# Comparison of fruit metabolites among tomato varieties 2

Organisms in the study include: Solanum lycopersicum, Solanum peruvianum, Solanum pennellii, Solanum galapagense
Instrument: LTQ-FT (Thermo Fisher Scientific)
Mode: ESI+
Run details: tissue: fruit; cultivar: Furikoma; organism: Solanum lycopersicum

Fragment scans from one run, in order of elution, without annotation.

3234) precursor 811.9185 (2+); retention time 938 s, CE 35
308.2744 : 3
456.2908 : 3
666.6724 : 18
679.7823 : 7
680.7054 : 57
681.3879 : 12
682.1625 : 3
722.8314 : 7
723.5682 : 12
728.7014 : 5
736.8250 : 56
737.5106 : 100
738.4151 : 3
788.7655 : 21
789.3808 : 7
794.1308 : 15
795.1020 : 3
996.3981 : 4
1065.3810 : 3
1066.4045 : 5
1067.3896 : 6
1164.4255 : 7
1165.4668 : 11
1166.5127 : 22
1167.5377 : 5
1222.5642 : 6
1223.4742 : 8
1224.3635 : 3

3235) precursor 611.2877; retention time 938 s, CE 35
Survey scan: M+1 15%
192.2217 : 2
195.1555 : 13
196.1614 : 8
197.1817 : 7
236.2460 : 8
237.2117 : 4
338.1181 : 3
365.1453 : 4
366.2372 : 9
367.2563 : 11
368.2517 : 6
369.2402 : 6
370.1705 : 7
382.3751 : 2
397.2180 : 31
398.2460 : 65
399.2339 : 92
435.3290 : 3
436.1575 : 5
437.0994 : 11
438.1299 : 12
448.2270 : 18
449.1957 : 61
450.2172 : 100
562.2643 : 2
579.2524 : 46
593.2854 : 7
594.3676 : 4

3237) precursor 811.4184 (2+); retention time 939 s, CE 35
308.2595 : 2
439.2334 : 2
666.2145 : 13
666.9031 : 3
679.8102 : 12
680.4429 : 52
681.3749 : 4
722.7944 : 14
723.4282 : 5
728.0822 : 6
736.7606 : 100
737.4560 : 30
788.3661 : 15
788.9813 : 10
793.2350 : 5
794.0941 : 8
802.2589 : 4
994.5978 : 2
995.4879 : 3
1065.4984 : 4
1066.4476 : 8
1067.5035 : 2
1164.4867 : 8
1165.5056 : 19
1166.4838 : 5
1221.5288 : 4
1222.5151 : 8
1223.5576 : 3

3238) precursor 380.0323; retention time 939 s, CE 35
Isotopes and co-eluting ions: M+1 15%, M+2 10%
311.9026 : 100

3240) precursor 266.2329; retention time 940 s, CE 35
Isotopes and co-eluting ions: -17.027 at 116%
122.0914 : 17
135.9280 : 3
162.1500 : 4
166.1549 : 10
167.0585 : 8
174.0835 : 7
175.1868 : 4
177.0415 : 7
194.8820 : 4
202.0923 : 46
203.2038 : 5
206.1149 : 5
207.1329 : 13
212.1809 : 4
213.9484 : 2
219.8490 : 5
222.1953 : 2
223.0257 : 3
229.9338 : 35
238.1169 : 100
239.1803 : 4
243.0583 : 4
248.0178 : 95
249.2309 : 22
251.0905 : 3
258.2147 : 4
260.1185 : 5

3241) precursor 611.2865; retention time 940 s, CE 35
195.0390 : 10
196.1390 : 6
197.1759 : 4
224.2216 : 4
236.2271 : 5
237.2286 : 5
338.2680 : 3
365.2371 : 2
366.2390 : 11
367.2378 : 11
368.1883 : 6
369.2222 : 8
370.2407 : 10
381.1711 : 2
397.2253 : 36
398.2504 : 55
399.2234 : 83
435.3452 : 2
436.3930 : 6
437.1893 : 10
438.2087 : 11
448.2582 : 19
449.2025 : 64
450.2266 : 100
578.7205 : 5
579.3704 : 42
593.1729 : 6
594.2068 : 5

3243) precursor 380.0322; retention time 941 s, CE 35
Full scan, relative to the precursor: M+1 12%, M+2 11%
311.9611 : 100

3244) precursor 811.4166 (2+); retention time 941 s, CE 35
308.3267 : 2
456.1530 : 3
666.3132 : 13
667.0439 : 5
671.5000 : 3
680.2265 : 51
680.9915 : 13
722.7786 : 11
723.4557 : 6
728.0848 : 6
736.7517 : 100
737.5538 : 33
764.4349 : 2
788.4792 : 27
793.6181 : 10
794.4547 : 3
801.8522 : 4
995.4142 : 3
1065.3896 : 3
1066.5010 : 9
1067.5258 : 3
1164.4851 : 8
1165.4799 : 18
1166.5071 : 5
1221.5563 : 3
1222.5669 : 10
1223.5598 : 3

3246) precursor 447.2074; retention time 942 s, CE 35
247.2018 : 5
254.0282 : 3
272.0959 : 2
282.0714 : 34
300.0287 : 100
334.2681 : 5
429.1195 : 17
437.6852 : 2

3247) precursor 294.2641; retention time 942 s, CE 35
173.1303 : 2
249.0644 : 100
276.1721 : 5

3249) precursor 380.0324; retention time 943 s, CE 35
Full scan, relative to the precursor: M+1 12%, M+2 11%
311.9023 : 100

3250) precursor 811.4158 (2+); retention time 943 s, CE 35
308.2618 : 3
665.7679 : 3
666.3738 : 11
667.0746 : 4
680.2534 : 53
680.9456 : 15
722.9177 : 14
723.6874 : 2
727.9682 : 7
728.9724 : 3
736.7418 : 100
737.5084 : 39
780.0344 : 3
788.2932 : 17
789.0048 : 8
793.2441 : 6
793.8581 : 4
802.1990 : 4
995.4041 : 5
1065.3635 : 5
1066.4666 : 8
1137.5112 : 2
1164.4788 : 10
1165.4731 : 17
1166.5945 : 6
1221.4241 : 3
1222.5696 : 7
1223.5056 : 3

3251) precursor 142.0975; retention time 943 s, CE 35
60.0747 : 11
85.9775 : 3
97.8795 : 100
98.9521 : 5
100.0746 : 7
100.9434 : 7
114.0251 : 37
124.1459 : 35
125.1527 : 21
129.9098 : 11

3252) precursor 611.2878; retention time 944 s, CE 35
195.0480 : 10
196.1356 : 11
197.2284 : 3
224.2267 : 3
236.2169 : 6
237.2592 : 6
338.2326 : 4
365.2461 : 5
366.2870 : 9
367.2294 : 12
368.1912 : 6
369.1824 : 8
370.1475 : 8
397.2363 : 38
398.2365 : 66
399.2511 : 84
435.1970 : 4
436.2494 : 6
437.1532 : 10
438.2024 : 18
448.2769 : 23
449.2582 : 58
450.3043 : 100
562.2883 : 3
578.6423 : 4
579.2880 : 37
593.2180 : 6
594.3127 : 7

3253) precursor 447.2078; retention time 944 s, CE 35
247.1613 : 5
253.9656 : 3
261.1599 : 5
271.7883 : 4
282.0220 : 30
299.9825 : 100
334.1927 : 5
429.1923 : 16

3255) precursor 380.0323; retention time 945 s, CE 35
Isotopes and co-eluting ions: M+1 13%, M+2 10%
311.9157 : 100

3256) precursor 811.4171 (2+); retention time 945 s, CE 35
439.1829 : 2
456.2836 : 2
538.4405 : 2
666.2311 : 13
667.0316 : 6
671.4592 : 2
680.2543 : 59
680.9826 : 18
722.8102 : 15
723.5372 : 3
728.0631 : 6
736.7874 : 100
737.4837 : 40
788.3163 : 13
788.9648 : 8
793.6638 : 9
794.5404 : 3
802.1518 : 5
994.4300 : 2
995.4511 : 4
1065.4067 : 4
1066.5807 : 7
1164.5183 : 9
1165.5667 : 20
1166.5557 : 8
1221.4502 : 4
1222.4362 : 9
1223.4836 : 4

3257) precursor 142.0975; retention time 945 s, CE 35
98.0051 : 100
100.1354 : 10
124.1224 : 42
125.1356 : 14

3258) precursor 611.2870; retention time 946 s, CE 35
195.0671 : 11
196.1398 : 10
197.1959 : 4
236.2010 : 5
237.2795 : 6
336.3971 : 3
349.2310 : 3
365.2635 : 5
366.2292 : 9
367.1708 : 12
368.1408 : 6
369.1780 : 9
370.1924 : 8
381.9902 : 3
397.2387 : 34
398.2949 : 70
399.2812 : 79
435.3490 : 3
436.2571 : 5
437.1940 : 10
438.1953 : 12
448.2509 : 19
449.2411 : 71
450.2408 : 100
578.6389 : 6
579.2856 : 40
593.2734 : 6
594.2341 : 6

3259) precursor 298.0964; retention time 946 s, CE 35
136.0598 : 100
145.1411 : 2
163.0888 : 6
253.0524 : 14

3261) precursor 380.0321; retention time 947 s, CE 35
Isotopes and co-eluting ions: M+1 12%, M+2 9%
311.9537 : 100

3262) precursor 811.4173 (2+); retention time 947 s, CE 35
666.2575 : 10
666.9406 : 4
680.3824 : 45
681.3790 : 4
723.0255 : 9
727.8481 : 2
728.5474 : 3
736.9476 : 100
788.2852 : 9
788.9643 : 8
793.5359 : 7
794.4003 : 4
995.4073 : 2
1065.4270 : 4
1066.4961 : 5
1164.4950 : 6
1165.4943 : 13
1166.5673 : 5
1221.4324 : 2
1222.5059 : 6
1223.5890 : 2

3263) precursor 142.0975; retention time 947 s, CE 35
58.0418 : 3
60.0861 : 11
97.9700 : 100
124.0408 : 35
125.0695 : 11
133.1241 : 8

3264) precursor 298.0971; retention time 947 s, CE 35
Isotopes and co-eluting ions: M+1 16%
136.0657 : 100
163.1275 : 6
253.0769 : 13

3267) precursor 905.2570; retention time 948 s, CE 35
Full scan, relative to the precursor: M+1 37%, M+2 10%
273.2769 : 6
303.2209 : 54
308.1686 : 15
309.1010 : 14
345.1345 : 28
368.9577 : 5
387.1266 : 6
417.0374 : 4
434.9870 : 74
449.2834 : 10
465.0300 : 100
471.0151 : 4
563.2198 : 4
579.0761 : 9
580.0953 : 8
581.0523 : 17
596.8428 : 45
610.9364 : 13
626.8893 : 40
633.3675 : 4
741.9655 : 44
743.0396 : 73
758.9229 : 27
772.8281 : 64
774.8624 : 7
776.2399 : 8
785.2582 : 5
814.6861 : 6

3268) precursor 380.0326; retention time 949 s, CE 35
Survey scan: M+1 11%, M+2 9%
311.9703 : 100

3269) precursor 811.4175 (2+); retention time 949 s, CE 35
308.1057 : 3
658.4208 : 2
666.2027 : 13
667.1552 : 4
680.1997 : 47
681.0623 : 16
722.8318 : 15
723.6091 : 4
728.1639 : 5
736.7658 : 100
737.4625 : 33
780.4863 : 2
788.4977 : 24
793.5670 : 10
802.1277 : 4
994.5258 : 3
995.4697 : 5
1065.5715 : 6
1066.4690 : 6
1067.3855 : 3
1164.4580 : 8
1165.5101 : 18
1166.4966 : 6
1221.5474 : 4
1222.5454 : 8
1223.6436 : 2

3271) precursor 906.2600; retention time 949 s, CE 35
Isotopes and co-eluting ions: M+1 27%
303.2657 : 22
310.1379 : 12
316.2114 : 12
346.0482 : 20
399.9840 : 13
431.4459 : 9
434.9681 : 33
436.0635 : 100
460.7621 : 8
465.3039 : 15
466.3162 : 21
492.2696 : 13
544.2173 : 8
581.3400 : 18
596.9791 : 10
598.0806 : 28
612.2174 : 8
615.2941 : 17
626.9342 : 6
670.0463 : 17
704.5002 : 7
743.7488 : 49
744.3671 : 6
760.0436 : 58
761.8802 : 11
774.3407 : 33
777.3906 : 18
857.1864 : 53

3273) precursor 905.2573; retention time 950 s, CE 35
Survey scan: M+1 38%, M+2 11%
303.0959 : 64
308.1945 : 10
315.1502 : 6
327.0818 : 5
345.1699 : 34
369.3392 : 5
381.1940 : 4
387.0674 : 7
399.0761 : 10
411.0807 : 4
435.0625 : 98
449.1583 : 5
465.0954 : 100
489.0665 : 6
491.0750 : 6
507.1668 : 8
561.1602 : 4
563.0930 : 4
579.0867 : 8
580.2078 : 4
581.2102 : 4
597.0180 : 50
610.8524 : 26
626.8789 : 37
743.0402 : 27
758.9518 : 24
772.8298 : 47
886.8737 : 4

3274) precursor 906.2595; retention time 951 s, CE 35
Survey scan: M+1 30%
281.0893 : 12
303.9910 : 23
351.2848 : 12
355.2391 : 19
369.2961 : 17
370.3584 : 17
400.0269 : 18
405.2358 : 12
412.3586 : 27
413.1751 : 21
429.2145 : 12
435.1691 : 100
436.0920 : 56
453.0591 : 12
465.2546 : 26
576.9417 : 34
578.9059 : 33
596.3609 : 16
597.9022 : 48
627.9741 : 24
690.4401 : 13
725.7496 : 17
744.0696 : 87
758.8073 : 15
759.9006 : 74
803.8652 : 19
862.3244 : 11
888.1444 : 16

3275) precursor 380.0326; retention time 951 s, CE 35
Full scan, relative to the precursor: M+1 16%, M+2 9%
311.9448 : 100

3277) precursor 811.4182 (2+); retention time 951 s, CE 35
308.3256 : 4
665.7941 : 3
666.4561 : 14
671.6023 : 2
680.3010 : 51
681.0753 : 12
722.8385 : 10
723.4626 : 5
728.1243 : 6
736.8311 : 100
737.5294 : 27
788.4932 : 24
789.5003 : 2
793.4167 : 6
794.0963 : 6
802.2454 : 5
994.4351 : 3
995.5564 : 5
1065.4415 : 3
1066.4518 : 6
1067.5027 : 2
1164.5024 : 9
1165.5078 : 17
1166.5558 : 3
1221.6593 : 4
1222.5737 : 7
1223.5460 : 3

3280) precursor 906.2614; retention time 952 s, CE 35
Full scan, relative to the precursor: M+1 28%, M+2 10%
291.0460 : 25
303.2394 : 17
307.9062 : 29
384.0391 : 15
424.9680 : 16
435.1174 : 39
436.0805 : 100
451.2072 : 21
459.8827 : 16
464.6835 : 21
466.1574 : 18
507.0399 : 23
507.8584 : 24
539.2921 : 47
543.1117 : 18
580.4035 : 56
582.1846 : 40
598.3537 : 29
610.8002 : 18
657.2421 : 37
726.1859 : 21
744.1070 : 24
754.5020 : 17
759.2753 : 41
760.1432 : 27
769.4717 : 17
796.7865 : 47
888.0957 : 58

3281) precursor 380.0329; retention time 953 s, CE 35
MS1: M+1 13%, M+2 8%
311.9925 : 100

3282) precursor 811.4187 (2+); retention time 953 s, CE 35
308.1551 : 2
666.3129 : 16
667.0684 : 3
679.8282 : 9
680.4616 : 43
681.4299 : 3
722.7672 : 10
723.4233 : 6
728.1070 : 6
736.9044 : 100
737.9011 : 4
780.1042 : 3
788.5274 : 18
793.6149 : 12
802.1443 : 4
994.4970 : 2
995.4788 : 4
1065.5197 : 5
1066.5326 : 7
1067.5201 : 2
1164.4955 : 7
1165.5031 : 17
1166.5188 : 6
1221.6091 : 3
1222.5883 : 6

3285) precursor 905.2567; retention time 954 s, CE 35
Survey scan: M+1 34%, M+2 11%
303.1976 : 51
308.1258 : 44
309.0165 : 7
345.1886 : 23
429.4506 : 9
435.1678 : 67
459.0400 : 23
465.0475 : 100
476.9873 : 10
506.9128 : 9
525.0262 : 13
544.1710 : 8
561.1323 : 29
579.1641 : 9
580.6750 : 8
596.9413 : 45
610.8934 : 14
626.9332 : 40
742.8085 : 22
748.2565 : 7
758.3730 : 19
759.1925 : 19
766.1258 : 11
772.8849 : 41
868.0563 : 9
869.0806 : 15
886.1248 : 27
887.2910 : 27

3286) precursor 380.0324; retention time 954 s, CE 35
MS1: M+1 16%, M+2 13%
311.9647 : 100

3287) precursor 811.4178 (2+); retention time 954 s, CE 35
308.3421 : 2
456.2539 : 2
666.3195 : 14
679.7811 : 8
680.4595 : 40
722.4376 : 2
723.0708 : 11
728.1218 : 8
736.3887 : 17
737.0512 : 100
788.4733 : 22
793.6182 : 11
794.3910 : 2
801.7661 : 3
994.3548 : 2
995.5616 : 3
1065.4229 : 3
1066.4508 : 8
1164.5361 : 6
1165.5355 : 18
1166.5374 : 4
1221.4047 : 2
1222.4905 : 7
1223.4386 : 3

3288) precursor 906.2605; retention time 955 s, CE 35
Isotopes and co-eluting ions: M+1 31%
303.1316 : 29
304.9190 : 33
307.9664 : 47
309.2143 : 42
369.0969 : 44
412.1835 : 46
435.2550 : 74
436.0351 : 73
459.1600 : 58
460.1113 : 36
465.1062 : 55
466.0440 : 34
490.2142 : 40
526.1446 : 24
539.5266 : 43
580.9929 : 46
598.0173 : 54
598.9499 : 29
611.7402 : 29
627.1627 : 25
627.9875 : 38
664.5822 : 30
744.1374 : 29
759.9549 : 50
774.2316 : 27
776.9854 : 49
786.2670 : 30
887.9881 : 100

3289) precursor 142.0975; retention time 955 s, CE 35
86.0470 : 3
96.0463 : 5
97.9631 : 100
100.0830 : 7
101.1275 : 3
114.0812 : 13
123.9788 : 31
125.1124 : 15

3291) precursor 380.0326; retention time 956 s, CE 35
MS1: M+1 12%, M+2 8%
311.9481 : 100

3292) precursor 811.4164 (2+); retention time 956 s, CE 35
308.1251 : 2
456.3054 : 2
666.2570 : 14
667.0408 : 4
671.8102 : 3
680.2233 : 54
681.0122 : 17
723.0440 : 17
727.8096 : 5
736.7805 : 100
737.4872 : 35
788.5277 : 25
793.6329 : 10
794.4505 : 4
802.0993 : 5
994.4230 : 2
995.4725 : 3
1065.4462 : 4
1066.4944 : 9
1067.5398 : 3
1164.5488 : 10
1165.5096 : 20
1166.4996 : 6
1221.4810 : 3
1222.5540 : 8
1223.4948 : 3
1359.5243 : 3

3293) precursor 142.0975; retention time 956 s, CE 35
84.0963 : 5
96.1235 : 8
98.0452 : 100
100.0237 : 24
100.9664 : 8
106.8908 : 3
113.9702 : 36
124.1445 : 44
125.1198 : 25
132.8945 : 7

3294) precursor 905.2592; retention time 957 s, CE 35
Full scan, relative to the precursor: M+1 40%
303.0898 : 52
308.0875 : 97
309.2047 : 18
351.0401 : 12
369.3876 : 12
371.0623 : 13
399.1865 : 32
435.1465 : 48
448.0988 : 16
460.1731 : 23
465.1165 : 37
471.1506 : 23
477.1256 : 13
495.9499 : 14
562.0328 : 32
563.8037 : 12
579.1889 : 15
581.0298 : 11
596.9327 : 30
627.0894 : 30
725.3799 : 30
742.8284 : 100
758.9981 : 12
767.2768 : 37
772.8387 : 61
776.0255 : 23
784.9648 : 30
887.1345 : 72

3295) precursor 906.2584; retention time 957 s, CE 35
309.1394 : 24
310.0457 : 49
412.9081 : 18
435.1456 : 24
447.1182 : 50
458.8334 : 21
460.4052 : 36
461.3600 : 42
466.1179 : 79
472.4814 : 20
539.4155 : 20
542.5928 : 31
563.2335 : 28
564.2236 : 17
579.1115 : 60
579.8055 : 18
595.9111 : 40
596.9041 : 23
611.6971 : 17
614.8486 : 19
627.9887 : 63
666.1749 : 19
723.2738 : 30
744.1739 : 100
749.5308 : 32
760.1337 : 35
774.0007 : 17
835.7365 : 20

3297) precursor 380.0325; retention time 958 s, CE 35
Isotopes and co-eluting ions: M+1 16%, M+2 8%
311.8670 : 100

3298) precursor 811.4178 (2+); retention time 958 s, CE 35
308.2168 : 3
439.1990 : 2
666.2125 : 14
666.9059 : 5
671.6850 : 2
680.2658 : 55
680.9880 : 18
722.8101 : 12
723.5427 : 4
727.6663 : 3
728.4269 : 3
736.7671 : 100
737.4597 : 38
788.3668 : 18
789.0421 : 5
793.1779 : 4
793.9326 : 8
802.1777 : 6
994.4241 : 2
995.5253 : 5
1065.4192 : 6
1066.4679 : 8
1164.5936 : 10
1165.5601 : 21
1166.5170 : 5
1221.4028 : 3
1222.5339 : 9
1223.5813 : 3

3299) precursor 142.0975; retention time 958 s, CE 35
83.0037 : 2
97.9261 : 100
101.0577 : 6
111.0131 : 5
114.0753 : 36
124.0933 : 38
125.0273 : 22
133.0780 : 3

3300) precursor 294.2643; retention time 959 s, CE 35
249.1340 : 100
276.2894 : 3

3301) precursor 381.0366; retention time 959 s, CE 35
311.9631 : 33
312.9594 : 100
362.9545 : 2

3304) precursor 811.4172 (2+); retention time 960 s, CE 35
308.1686 : 3
666.2381 : 15
666.9213 : 4
680.2165 : 57
681.0073 : 15
722.7661 : 14
723.6401 : 4
727.9651 : 7
736.7726 : 100
737.4622 : 30
788.3629 : 20
789.0334 : 8
793.7115 : 13
794.4766 : 2
802.0245 : 5
995.5870 : 4
1065.3752 : 4
1066.4678 : 8
1067.5886 : 2
1137.3779 : 2
1164.6744 : 9
1165.5913 : 18
1166.5769 : 6
1221.4895 : 3
1222.6097 : 9
